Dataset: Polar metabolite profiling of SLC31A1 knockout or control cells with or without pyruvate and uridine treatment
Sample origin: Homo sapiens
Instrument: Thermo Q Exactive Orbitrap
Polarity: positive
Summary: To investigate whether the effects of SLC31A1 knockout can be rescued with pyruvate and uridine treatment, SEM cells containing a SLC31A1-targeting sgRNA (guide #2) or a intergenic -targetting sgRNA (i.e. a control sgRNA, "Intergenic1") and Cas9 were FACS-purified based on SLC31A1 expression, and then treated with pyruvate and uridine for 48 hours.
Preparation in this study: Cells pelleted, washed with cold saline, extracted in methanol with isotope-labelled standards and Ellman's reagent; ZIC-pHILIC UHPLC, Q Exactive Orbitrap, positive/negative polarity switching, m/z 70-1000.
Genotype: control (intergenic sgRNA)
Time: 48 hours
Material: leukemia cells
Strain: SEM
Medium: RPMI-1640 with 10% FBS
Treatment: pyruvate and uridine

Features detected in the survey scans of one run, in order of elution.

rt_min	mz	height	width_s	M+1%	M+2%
18.54	632.675	5.2e4	15	-	-
18.54	460.743	4.5e4	14	-	-
18.54	142.123	3.8e4	59	-	-
18.54	828.719	3.5e4	17	-	-
18.54	149.117	3.5e4	12	-	-
18.54	500.868	3.1e4	28	-	-
18.54	290.268	2.8e4	59	-	-
18.54	214.091	2.8e4	90	-	-
18.54	179.064	2.6e4	50	-	-
18.57	195.123	1.0e5	119	-	-
18.57	168.085	2.6e4	90	-	-
18.59	309.226	2.8e4	90	-	-
18.62	202.180	4.6e4	108	-	-
18.62	178.035	2.9e4	73	-	-
18.62	177.066	2.7e4	86	-	-
18.64	279.158	6.7e4	110	-	-
18.64	371.314	2.8e4	31	-	-
18.64	413.824	2.6e4	9	-	-
18.69	199.180	8.5e4	110	-	-
18.69	251.185	4.8e4	99	-	-
18.69	393.289	3.9e4	96	-	-
18.69	151.086	2.6e4	84	-	-
18.72	127.050	2.9e4	89	-	-
18.72	116.107	2.9e4	81	-	-
18.75	128.948	9.9e4	11	-	-
18.75	854.732	6.1e4	15	-	-
18.75	938.720	4.4e4	29	-	-
18.75	792.734	3.4e4	20	-	-
18.75	152.070	2.9e4	95	-	-
18.77	147.055	3.5e4	99	-	-
18.77	159.186	3.2e4	76	-	-
18.77	758.724	3.0e4	36	-	-
18.77	276.914	2.8e4	36	-	-
18.80	652.764	5.9e4	30	-	-
18.80	184.073	2.8e4	92	-	-
18.82	128.994	3.3e4	8	-	-
18.82	984.743	3.0e4	33	-	-
18.85	714.762	6.7e4	36	-	-
18.85	508.845	6.5e4	37	-	-
18.85	842.703	2.7e4	34	-	-
